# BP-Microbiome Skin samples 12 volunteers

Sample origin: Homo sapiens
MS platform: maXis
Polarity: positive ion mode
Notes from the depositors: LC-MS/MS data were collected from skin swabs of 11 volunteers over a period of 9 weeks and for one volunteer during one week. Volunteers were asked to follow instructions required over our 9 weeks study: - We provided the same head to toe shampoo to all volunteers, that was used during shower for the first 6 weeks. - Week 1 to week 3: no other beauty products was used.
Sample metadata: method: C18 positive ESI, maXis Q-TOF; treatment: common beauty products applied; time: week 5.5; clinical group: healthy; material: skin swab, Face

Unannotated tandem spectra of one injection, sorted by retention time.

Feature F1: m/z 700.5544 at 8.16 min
82.9801 26
133.0895 23
140.0632 23
173.1122 21
177.1160 29
196.0723 25
215.1806 32
221.1322 33
225.0456 30
251.1333 30
387.3028 29
402.2163 24
477.3326 25
478.1191 27
551.4006 22
627.4376 30
633.4022 33
664.4528 30
694.4431 37
698.4110 22
698.5773 24
700.5460 100

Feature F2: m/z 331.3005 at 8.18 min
89.0412 38
95.0153 41
113.0801 36
147.0849 39
149.0602 76
152.9650 47
153.0977 34
163.9133 37
165.1142 27
185.8838 29
207.1216 30
238.2143 33
249.2059 40
290.8545 34
292.2360 28
297.2426 44
297.2872 28
314.2984 32
326.3091 31
329.2169 28
329.2397 38
331.3049 100

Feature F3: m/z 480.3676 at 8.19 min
95.0482 25
108.0386 29
111.0137 27
115.1101 23
117.0936 30
133.0872 23
140.0680 32
141.0933 21
147.1210 27
151.0776 20
195.1409 20
207.1418 19
229.9781 21
249.2373 30
268.1433 24
277.1766 34
281.2157 19
281.2657 22
284.9182 21
338.1024 22
463.3987 20
480.3645 100

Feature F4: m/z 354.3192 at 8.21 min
119.0875 52
128.9527 39
131.0835 39
133.0894 46
155.8774 62
177.1319 36
184.8838 40
203.1668 41
206.0986 40
213.1355 37
226.9492 48
230.1439 34
242.8481 34
249.1870 40
249.2184 45
254.7819 31
289.9093 34
296.0545 41
331.3048 100
337.2220 43
350.3283 23
354.3182 64

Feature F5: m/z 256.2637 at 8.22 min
85.0904 10
97.0981 10
98.0957 11
164.0762 11
181.0559 6
185.0689 6
201.1572 7
214.9533 7
245.2083 13
251.2814 6
251.9166 14
253.1251 7
256.2665 100

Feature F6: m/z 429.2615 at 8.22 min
216.9281 31
219.9808 24
226.9536 38
242.2043 50
245.1149 35
273.1831 21
281.1390 29
295.2581 43
301.1833 34
309.2789 37
345.0315 30
362.8850 40
371.2717 24
372.1954 43
384.8772 40
394.3533 42
413.2990 33
413.3802 35
427.3004 67
427.3302 26
427.3357 30
429.2654 100

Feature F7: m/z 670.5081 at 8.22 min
97.1014 32
117.0889 48
127.0433 23
133.0849 28
145.0547 38
145.1261 30
157.1035 24
161.0852 27
205.1075 24
207.7716 24
253.0619 32
254.1541 41
273.1856 34
323.2889 24
331.2002 26
359.3228 28
420.2880 23
447.2756 24
505.3457 25
563.3732 26
659.9410 24
670.5162 100

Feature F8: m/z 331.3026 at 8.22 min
80.9446 33
107.0696 33
107.9643 43
111.1184 41
121.0611 36
127.0948 28
135.0622 34
149.0627 100
149.1292 55
149.9387 29
190.0126 57
190.9180 35
207.1274 61
209.1694 45
216.9222 36
249.2279 29
249.2530 31
252.8722 58
267.1611 36
313.2843 39
329.1846 43
331.3028 54

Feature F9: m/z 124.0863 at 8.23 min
123.0663 26
123.0932 39
124.0878 100

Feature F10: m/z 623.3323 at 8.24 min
90.9762 11
161.0996 8
163.0999 9
177.1086 9
181.1897 8
227.1350 9
275.1548 9
279.2258 10
291.0993 9
292.1078 8
297.1844 8
327.1895 13
449.4857 8
463.2790 8
465.2364 11
467.2135 11
563.3072 10
581.4634 9
603.3781 9
604.4430 10
616.7677 9
623.3339 100

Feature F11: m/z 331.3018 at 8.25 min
97.1098 31
107.0511 26
113.0230 39
121.0699 31
127.0949 34
147.0801 10
149.0630 61
230.8895 41
234.0325 38
251.1806 26
271.0549 36
280.8292 21
291.8861 12
295.0908 27
314.2918 31
329.1882 15
329.2243 33
331.3008 100

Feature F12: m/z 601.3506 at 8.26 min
95.0831 2
105.0653 3
135.0450 31
137.1332 3
142.1413 3
146.0813 3
161.0971 100
162.0991 11
177.1161 3
184.8904 4
221.1382 3
239.1109 5
247.8896 3
269.1215 4
295.1706 36
295.2923 3
296.1729 25
297.1746 4
416.2266 3
486.9357 3
598.3686 3
598.4708 4

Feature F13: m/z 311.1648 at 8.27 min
106.0375 27
108.0820 3
135.0493 44
161.0964 54
162.9030 33
167.0356 18
177.0579 26
230.0836 20
242.8637 20
247.2390 22
253.0777 45
254.8899 17
279.3221 19
309.1252 19
311.1678 100

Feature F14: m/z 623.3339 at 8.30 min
133.0894 25
135.0598 19
181.9450 18
217.1388 18
226.1623 18
243.0994 24
291.0737 21
291.1192 28
292.1034 18
299.8805 19
352.1948 24
352.9675 21
355.2192 21
413.2467 27
428.0586 18
459.3207 19
586.2827 20
611.0193 22
613.4443 24
617.0784 19
621.3952 23
623.3288 100

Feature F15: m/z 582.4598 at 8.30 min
85.1068 15
101.0594 18
116.0547 16
125.1302 16
134.0935 20
140.0750 16
177.1107 18
178.1174 16
191.1899 18
227.2458 19
258.1692 15
269.0326 21
377.2054 16
396.3294 16
405.4841 16
409.3401 19
478.3277 15
554.3640 18
562.3589 22
566.5576 18
567.4097 16
582.4592 100

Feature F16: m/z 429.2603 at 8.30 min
103.0778 50
158.9702 37
159.0956 42
159.1131 38
173.1122 35
183.1429 34
188.1292 35
225.1082 32
226.9522 26
265.9342 32
287.2111 27
294.8824 23
311.2958 33
324.3261 27
341.3340 23
371.1490 30
375.3198 32
383.2019 28
410.2979 27
413.3680 25
414.2697 26
429.2595 100

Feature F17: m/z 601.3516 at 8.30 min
89.0599 4
107.0470 5
108.8625 5
113.1117 4
135.0446 100
136.0520 13
161.0961 10
162.1015 4
172.0310 5
187.1271 5
263.1053 5
269.1154 12
295.1641 5
359.3113 7
370.3222 4
434.3165 5
440.3362 5
443.1773 4
466.3517 4
519.7385 5
535.3674 4
582.5231 4

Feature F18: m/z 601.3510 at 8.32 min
96.0196 3
133.0825 3
135.0437 100
136.0474 16
137.0492 4
161.0573 2
161.0992 5
162.1034 3
162.9093 3
168.0338 3
203.1382 2
214.9822 3
226.9670 3
269.1171 14
270.1193 3
270.8680 3
271.2444 3
295.1177 2
318.2399 3
321.1526 3
491.1730 3
565.4505 3

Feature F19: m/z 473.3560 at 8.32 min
113.0588 34
115.1112 38
117.0899 100
140.0725 33
171.0337 25
173.1529 48
175.1340 26
177.1608 32
188.1318 32
189.1447 37
200.8582 26
233.1788 47
234.9180 25
291.2204 30
292.2220 25
296.1568 24
300.2281 27
358.8063 26
436.3153 26
436.3984 34
453.3624 28
471.3183 27

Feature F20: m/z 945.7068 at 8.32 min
101.0953 12
115.1087 63
117.0879 32
130.9718 13
171.9761 12
173.0231 13
173.1541 100
174.1520 24
231.1992 41
233.1754 13
249.2045 26
289.2393 28
329.1121 12
347.2724 15
367.2717 20
379.8739 15
396.7289 12
539.4315 15
623.3406 14
657.4810 21
944.0008 16
945.7083 27

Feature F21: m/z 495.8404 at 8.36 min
81.0303 31
101.0939 29
115.1150 18
115.1334 20
116.1160 35
117.0920 19
159.1331 18
173.1557 49
185.0957 17
185.1352 20
186.8307 21
214.1519 27
231.1953 28
272.2045 19
297.7895 19
301.7234 20
311.2079 17
429.2848 18
445.3151 23
449.3885 29
450.3885 26
495.8401 100

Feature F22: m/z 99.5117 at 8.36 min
80.9391 100

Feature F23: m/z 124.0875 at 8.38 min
104.0306 27
124.0864 100

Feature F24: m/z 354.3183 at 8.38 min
87.0286 50
99.0589 52
131.0903 49
147.0800 42
203.9013 28
218.0948 46
218.9176 35
244.2224 23
255.2358 53
271.8801 33
297.0129 18
310.8259 35
311.2852 55
313.2935 36
314.2913 28
331.3036 100
333.3054 33
334.3805 41
349.3156 53
350.3319 38
354.3153 70

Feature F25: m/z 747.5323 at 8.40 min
99.0411 53
101.0733 81
117.0925 100
133.0879 63
141.1617 70
144.0746 74
145.1097 76
177.1119 62
229.1166 61
251.1899 53
297.2082 57
310.2514 63
338.8520 54
459.1290 55
492.3636 53
494.0987 53
519.8517 60
657.4713 66
711.5675 69
744.5411 54
744.5862 76
747.5344 80

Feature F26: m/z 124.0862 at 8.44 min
123.0927 26
123.9610 15
124.0363 24
124.0882 100

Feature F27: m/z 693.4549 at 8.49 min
117.0903 43
175.1293 89
234.1793 45
270.7091 55
272.2146 43
293.2427 66
317.1949 47
325.1178 51
327.1462 42
327.8333 57
384.2299 39
466.3646 39
502.8734 41
503.3193 42
549.3438 42
619.4066 59
620.4064 40
620.9115 40
649.7767 42
689.5431 42
691.4592 73
693.4632 100

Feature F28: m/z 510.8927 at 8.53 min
97.0981 12
101.0960 14
115.0773 18
115.1120 77
117.0914 98
173.1537 100
174.1532 14
175.1323 31
193.1427 15
231.1989 18
233.1750 24
250.2065 15
261.2063 10
261.7109 12
269.7187 14
289.2397 16
366.2954 11
416.2955 11
429.3183 10
440.8496 11
469.3795 13
509.3824 10

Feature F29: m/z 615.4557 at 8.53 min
90.0646 35
133.0835 70
155.1783 34
157.1259 49
163.1887 34
175.0953 34
188.1053 51
253.2903 45
334.7770 35
341.3415 34
421.2504 38
443.2933 38
472.2826 43
480.7949 36
490.3105 34
582.3714 36
606.9390 100
607.4545 55
609.4312 64
613.3806 34
613.4594 44
615.4532 77

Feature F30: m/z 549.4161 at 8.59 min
89.0586 100
115.1144 26
125.0859 24
131.0700 22
133.0864 54
144.0796 24
177.1119 32
243.1552 37
253.2930 32
264.1545 27
295.6927 26
342.7830 23
402.2925 31
406.7524 23
414.1570 26
414.7676 38
540.9052 99
541.4057 37
541.9119 34
542.4009 24
543.3810 56
549.4170 51

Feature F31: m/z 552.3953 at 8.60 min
80.9482 38
89.0582 73
117.0872 32
133.0862 81
145.0572 32
155.1036 85
177.1127 51
177.1612 39
178.1117 45
214.1498 34
221.1376 32
243.1707 32
273.2097 38
304.6920 34
441.3092 36
540.8979 35
543.8896 50
548.3152 39
549.4703 35
549.9165 100
550.6339 38
552.3908 48

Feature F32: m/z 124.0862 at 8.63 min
87.9882 22
124.0841 100

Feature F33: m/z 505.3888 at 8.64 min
89.0562 52
113.1308 43
124.0807 45
146.0981 47
153.1839 69
170.8650 47
188.1129 55
199.1218 55
221.1365 100
243.1519 98
246.9797 42
275.1350 43
295.6921 46
330.1411 50
348.7229 48
374.2155 60
377.8082 51
388.7910 43
490.8144 53
496.8759 87
497.3729 50
499.3483 81

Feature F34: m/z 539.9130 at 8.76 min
76.0747 9
81.0328 17
101.0940 17
115.1116 82
116.1170 9
117.0907 63
118.0939 18
173.1551 100
175.1324 42
176.1353 8
185.1321 12
193.1460 21
214.1540 26
231.1955 35
233.1756 21
251.1963 10
269.7217 8
272.1970 11
291.2204 13
349.2556 11
424.3385 10
482.3712 8

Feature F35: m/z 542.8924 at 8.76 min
81.0298 12
101.0961 10
115.1117 57
116.1152 15
117.0903 39
118.0971 11
162.9069 8
173.1543 100
175.1317 20
176.1364 17
185.1345 21
214.1559 23
231.1964 29
233.1773 14
243.1750 16
250.2079 10
261.7076 8
291.2111 9
365.2842 10
407.2955 11
487.3135 8
488.3227 9

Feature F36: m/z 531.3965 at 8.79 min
115.1131 73
117.0887 100
157.1060 57
173.1539 45
174.1417 50
175.1341 59
185.8929 43
226.9549 49
252.1898 37
255.2359 44
269.2415 47
292.2224 48
298.8591 37
315.2578 43
329.1774 40
351.7922 42
370.8046 36
420.9607 40
497.3920 37
511.3972 40
521.3745 52
522.3524 42

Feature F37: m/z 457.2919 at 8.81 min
107.0821 12
135.1155 21
183.2159 13
184.9042 14
187.1465 17
190.9045 21
256.9191 21
274.8552 11
322.7855 18
325.2869 14
360.1867 15
390.7892 17
401.2607 8
419.0913 22
419.8608 16
433.2201 15
434.0853 9
434.1516 10
438.3036 9
441.3637 17
455.3510 16
457.2976 100

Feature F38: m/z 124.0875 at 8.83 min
76.4046 16
124.0863 100

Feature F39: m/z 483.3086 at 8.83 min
127.0749 9
148.0318 6
162.0836 8
184.8853 7
217.1451 5
223.2038 8
225.1414 8
242.8486 5
280.8763 6
287.1747 6
316.2014 8
337.7997 6
338.2163 6
341.2098 6
387.8280 7
407.7699 6
425.3575 7
434.7525 7
480.3220 5
480.5529 6
481.3726 6
483.3072 100

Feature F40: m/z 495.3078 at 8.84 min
99.0730 29
125.1283 27
133.0828 24
143.0317 22
177.1269 22
181.9454 22
184.8892 24
201.1603 21
222.1270 22
243.1523 29
302.8179 20
308.2664 21
342.7612 23
344.7626 25
347.7885 22
362.9235 25
380.7394 20
404.8247 20
430.7742 24
443.7350 25
451.3553 25
495.3071 100

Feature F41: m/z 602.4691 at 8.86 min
133.0806 23
141.0888 21
164.9792 19
173.1178 21
185.8814 18
194.9913 18
211.1352 18
266.1780 19
313.2708 21
343.7704 18
344.2055 29
437.1766 20
452.3358 18
472.7106 19
483.7744 22
575.6421 19
582.4758 23
588.4183 21
599.4330 31
600.4527 17
600.9302 20
602.4698 100

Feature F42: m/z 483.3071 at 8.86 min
127.1466 13
133.0897 10
135.1133 8
139.8472 12
148.9402 10
149.1319 8
164.0765 9
183.1325 11
188.1296 8
199.1242 9
217.1510 9
241.2095 11
244.1391 8
245.1340 9
297.2637 13
310.1786 7
320.9169 10
381.3322 11
435.7521 10
437.7545 8
481.3525 8
483.3086 100

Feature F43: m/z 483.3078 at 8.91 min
80.9464 13
107.9684 18
109.0660 16
125.0659 14
153.0880 17
178.9463 17
209.0804 15
243.0962 13
269.1862 16
298.7424 19
301.1870 12
310.8438 17
329.2028 20
347.2656 10
359.9789 12
394.1640 16
423.3177 15
431.8141 11
444.3377 15
456.7897 10
476.8467 10
483.3085 100

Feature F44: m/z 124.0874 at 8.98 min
85.9009 1
124.0862 100

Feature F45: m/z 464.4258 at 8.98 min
81.0716 33
98.9798 26
105.0302 33
133.0871 29
149.0599 100
158.9631 32
183.2083 54
205.9360 24
250.2488 25
250.8624 25
283.2658 77
284.2674 26
300.8038 31
352.7920 29
353.8083 27
369.8289 30
423.8450 27
447.4071 38
448.4073 33
449.3884 25
455.3203 35
455.8295 26

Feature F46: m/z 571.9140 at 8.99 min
81.0294 20
115.1112 99
117.0924 63
145.1207 16
153.1717 13
157.1234 14
173.1532 100
175.1293 22
186.1388 14
214.1517 20
215.1547 13
231.1949 35
233.1766 18
234.2244 16
235.1746 13
243.1783 17
270.2245 13
272.1953 21
289.3041 16
307.2467 13
311.2156 21
347.2795 20

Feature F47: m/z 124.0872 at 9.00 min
84.0393 17
124.0877 100

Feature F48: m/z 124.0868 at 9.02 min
115.0868 19
124.0872 100

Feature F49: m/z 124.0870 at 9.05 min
123.0920 20
123.9722 11
124.0431 14
124.0871 100

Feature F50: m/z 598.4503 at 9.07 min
99.0788 36
115.1107 95
117.0879 40
117.1065 32
173.1528 100
175.1296 56
185.1310 43
185.1367 40
191.1654 53
215.1808 30
231.1958 58
233.1768 31
249.2057 28
272.1988 59
289.2359 38
311.2154 30
356.7839 52
365.2878 29
367.1999 39
387.2757 45
407.3035 29
598.4417 45

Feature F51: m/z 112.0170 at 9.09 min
93.0491 36
109.0162 100

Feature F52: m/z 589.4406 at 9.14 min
99.0793 60
101.1035 23
107.0842 28
116.1192 26
117.0899 100
118.1005 48
145.1244 32
172.0705 28
173.1204 24
173.1536 44
191.1650 28
203.1586 27
216.9343 25
231.1527 28
233.1700 38
255.2300 24
316.0812 27
360.8851 24
371.1613 29
416.3124 32
494.4533 29
531.4384 24

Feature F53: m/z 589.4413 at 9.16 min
101.0975 41
115.1154 60
117.0916 100
141.1644 39
159.1391 46
173.1172 39
173.1527 78
174.1393 50
175.1316 81
175.8091 58
204.1516 50
226.9556 49
232.1966 41
233.1742 40
259.0521 44
283.2734 70
291.2111 73
304.8762 42
314.1721 47
386.2167 53
553.4668 60
587.4154 79

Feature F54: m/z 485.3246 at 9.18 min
80.9536 11
111.0767 10
142.1652 10
158.9630 9
167.1078 8
191.9001 8
215.0760 8
226.9736 11
227.2402 8
235.9527 11
246.0031 8
255.9068 12
287.2891 10
299.2789 11
349.1875 8
420.7941 8
439.3405 9
477.5115 7
483.3721 9
483.4027 14
483.4294 8
485.3242 100

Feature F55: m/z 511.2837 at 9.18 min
89.0601 25
107.9623 22
142.9393 100
142.9675 22
158.9605 22
171.1355 29
173.1570 27
177.1136 49
208.8938 24
231.0710 23
232.1329 26
252.8915 26
268.8473 24
310.8335 20
334.8211 20
373.2744 27
381.3292 39
444.8578 21
469.3778 27
470.3880 26
508.5472 24
511.2828 20

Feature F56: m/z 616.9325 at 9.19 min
97.1021 60
121.1050 68
199.1746 58
210.9416 51
227.1982 57
228.9936 48
237.1573 66
249.0619 65
274.0944 68
282.2805 74
290.9193 50
301.1768 51
311.2157 51
318.7090 64
358.7620 65
361.2477 82
369.3456 49
405.2367 54
469.3495 61
505.3380 51
608.9191 55
614.4867 100

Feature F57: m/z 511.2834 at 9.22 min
101.0535 12
121.1049 16
141.1123 11
142.9390 100
142.9635 12
144.9361 22
160.9498 12
178.9358 15
208.9109 10
216.9224 15
218.9091 11
301.9569 12
315.1451 10
315.2863 11
388.8462 12
444.1368 10
465.7772 14
469.3705 11
508.4036 11
509.3801 11
509.4370 12
511.2800 15

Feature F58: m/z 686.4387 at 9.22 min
76.0748 13
85.0978 12
157.1221 22
190.8989 11
264.1869 13
311.2927 10
319.7425 13
385.1545 16
458.7379 10
473.9904 12
497.2683 18
501.8314 10
511.2763 13
583.9081 17
586.3605 10
598.9382 13
619.1897 10
666.4518 19
677.4916 12
683.5034 14
684.5037 10
686.4369 100

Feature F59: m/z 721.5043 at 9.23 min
97.1001 61
99.9931 41
166.9176 39
197.1541 53
199.2082 56
260.8949 38
265.2413 44
302.8177 40
311.2205 42
311.2506 38
349.7188 51
353.1249 38
359.0217 40
472.8183 38
511.2813 39
663.4692 39
665.4532 51
675.1886 38
685.4387 92
685.5147 40
719.4946 45
721.5143 100

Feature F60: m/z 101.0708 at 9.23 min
84.3549 46
101.0725 100

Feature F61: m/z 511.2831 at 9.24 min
79.0157 5
100.9077 4
105.0471 4
128.8582 5
132.9934 6
142.8558 4
142.9393 100
144.9333 5
144.9640 5
158.9680 5
160.9500 15
183.2105 6
183.9701 5
188.1323 5
238.9117 5
254.1481 5
381.8108 5
382.8058 5
450.7389 5
509.3879 5
509.5027 5
511.2867 26

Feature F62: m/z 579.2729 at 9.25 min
115.1122 36
117.0898 26
164.9201 100
173.1516 19
182.9281 20
210.9213 16
214.1511 18
231.1951 15
233.2125 15
240.9008 13
241.1230 18
244.1608 12
269.7151 14
270.7150 18
272.1955 19
279.1963 15
302.0884 15
330.2500 19
512.2885 15
568.9461 15
576.3863 16
576.5009 12

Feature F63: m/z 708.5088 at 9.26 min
168.0446 57
179.9638 54
186.1525 52
199.1382 51
222.8847 59
241.2064 56
261.2099 56
269.8457 58
293.1990 59
305.8384 65
322.7999 52
337.1095 55
369.3590 52
371.2340 50
404.7487 73
547.7526 65
551.3286 74
607.3912 87
663.4584 55
664.4583 77
705.4152 52
708.5140 100
